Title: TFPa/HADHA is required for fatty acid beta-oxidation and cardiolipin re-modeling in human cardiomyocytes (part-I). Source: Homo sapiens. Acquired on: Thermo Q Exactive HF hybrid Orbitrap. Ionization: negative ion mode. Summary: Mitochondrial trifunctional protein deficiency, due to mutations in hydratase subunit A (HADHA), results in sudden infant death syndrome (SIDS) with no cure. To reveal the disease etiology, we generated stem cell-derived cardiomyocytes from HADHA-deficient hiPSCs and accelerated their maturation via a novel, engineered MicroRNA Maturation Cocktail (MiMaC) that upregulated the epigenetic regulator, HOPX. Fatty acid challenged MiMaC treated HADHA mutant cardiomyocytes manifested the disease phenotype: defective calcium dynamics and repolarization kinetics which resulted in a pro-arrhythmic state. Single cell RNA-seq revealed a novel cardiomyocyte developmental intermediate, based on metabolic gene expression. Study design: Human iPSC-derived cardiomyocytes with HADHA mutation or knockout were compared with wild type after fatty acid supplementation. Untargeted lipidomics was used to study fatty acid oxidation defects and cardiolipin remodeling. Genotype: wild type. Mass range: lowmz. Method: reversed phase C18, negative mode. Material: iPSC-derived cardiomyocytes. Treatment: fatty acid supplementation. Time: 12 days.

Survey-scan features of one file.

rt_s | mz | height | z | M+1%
188 | 284.5789 | 3.1e5 | - | -
188 | 439.2833 | 2.4e5 | - | -
188 | 137.0345 | 1.1e5 | - | -
188 | 641.5731 | 7.4e5 | 1 | 42
188 | 212.1335 | 6.5e5 | - | -
188 | 211.2286 | 1.8e5 | - | -
188 | 288.0303 | 1.7e5 | - | -
188 | 127.0001 | 9.8e5 | - | -
189 | 104.3303 | 4.8e5 | - | -
189 | 212.0556 | 2.1e5 | - | -
189 | 104.3325 | 2.1e5 | - | -
189 | 100.8265 | 1.9e5 | - | -
189 | 136.0505 | 1.3e5 | - | -
189 | 208.3506 | 1.3e5 | - | -
189 | 279.2329 | 1.4e5 | - | -
189 | 116.9333 | 1.2e5 | - | -
189 | 276.9917 | 1.1e5 | - | -
189 | 143.0352 | 1.1e5 | - | -
189 | 188.9708 | 1.0e5 | - | -
190 | 122.0347 | 2.4e5 | - | -
190 | 711.2905 | 1.3e5 | - | -
190 | 118.9683 | 1.2e5 | - | -
190 | 212.1003 | 1.2e5 | - | -
190 | 192.9578 | 1.2e5 | - | -
190 | 112.9844 | 3.2e5 | - | -
190 | 232.9653 | 1.0e5 | - | -
191 | 211.2257 | 1.3e5 | - | -
191 | 212.0524 | 1.0e5 | - | -
191 | 134.0348 | 2.8e5 | - | -
191 | 243.9531 | 2.3e5 | - | -
191 | 210.0591 | 2.0e5 | - | -
191 | 146.0237 | 1.1e5 | - | -
191 | 304.9399 | 1.1e5 | - | -
192 | 146.9649 | 9.6e5 | - | -
192 | 121.9428 | 1.6e5 | - | -
192 | 107.0238 | 2.0e5 | - | -
192 | 212.0933 | 1.9e5 | - | -
192 | 241.2169 | 1.9e5 | - | -
192 | 344.1352 | 5.6e5 | - | -
192 | 450.3149 | 4.6e5 | - | -
192 | 160.9729 | 3.9e5 | - | -
192 | 316.1040 | 2.1e5 | - | -
192 | 287.9943 | 1.9e5 | - | -
192 | 236.9711 | 1.5e5 | - | -
192 | 493.3575 | 1.0e5 | - | -
193 | 433.3351 | 8.7e5 | - | -
193 | 156.9800 | 8.3e5 | - | -
193 | 339.1996 | 4.5e5 | - | -
193 | 181.0085 | 4.2e5 | - | -
193 | 365.2677 | 4.2e5 | - | -
193 | 141.0521 | 3.3e5 | - | -
193 | 507.3757 | 3.0e5 | - | -
193 | 269.0881 | 2.2e5 | - | -
193 | 305.0596 | 1.7e5 | - | -
193 | 641.5730 | 1.0e6 | 1 | 59
193 | 104.5833 | 8.9e5 | - | -
193 | 464.3302 | 6.8e5 | - | -
193 | 420.2965 | 6.5e5 | - | -
193 | 311.1687 | 6.5e5 | - | -
193 | 613.5420 | 5.4e5 | - | -
193 | 201.0249 | 2.5e5 | - | -
193 | 102.5569 | 1.7e5 | - | -
194 | 414.9856 | 8.6e5 | - | -
194 | 212.0188 | 8.1e5 | - | -
194 | 246.9810 | 5.9e5 | - | -
194 | 427.9309 | 5.3e5 | - | -
194 | 477.3591 | 5.0e5 | - | -
194 | 202.9868 | 4.6e5 | - | -
194 | 328.9840 | 4.3e5 | - | -
194 | 283.2549 | 2.6e5 | - | -
194 | 135.0348 | 1.8e5 | - | -
194 | 279.2329 | 1.7e5 | - | -
194 | 215.8972 | 1.5e5 | - | -
194 | 359.1520 | 1.3e5 | - | -
194 | 304.2439 | 1.8e5 | - | -
194 | 223.0197 | 1.5e5 | - | -
194 | 212.9270 | 1.9e5 | - | -
195 | 220.0197 | 2.4e5 | - | -
195 | 287.9944 | 2.3e5 | - | -
195 | 107.0238 | 1.7e5 | - | -
196 | 120.0555 | 5.0e5 | - | -
196 | 118.9683 | 1.4e5 | - | -
196 | 302.0889 | 1.2e5 | - | -
196 | 119.9458 | 5.3e5 | - | -
196 | 434.3383 | 1.2e5 | - | -
196 | 208.3505 | 1.2e5 | - | -
196 | 379.2687 | 1.1e5 | - | -
196 | 439.2836 | 1.1e5 | - | -
197 | 211.2283 | 1.6e5 | - | -
197 | 314.0780 | 2.6e5 | - | -
197 | 239.0594 | 2.3e5 | - | -
197 | 297.0472 | 1.1e5 | - | -
197 | 165.0400 | 4.7e5 | - | -
197 | 655.1606 | 1.3e5 | - | -
198 | 212.1337 | 6.1e5 | - | -
199 | 243.9531 | 3.2e5 | - | -
199 | 291.0074 | 1.2e5 | - | -
200 | 212.0967 | 1.6e5 | - | -
200 | 236.9712 | 1.2e5 | - | -
201 | 109.0395 | 4.2e5 | - | -
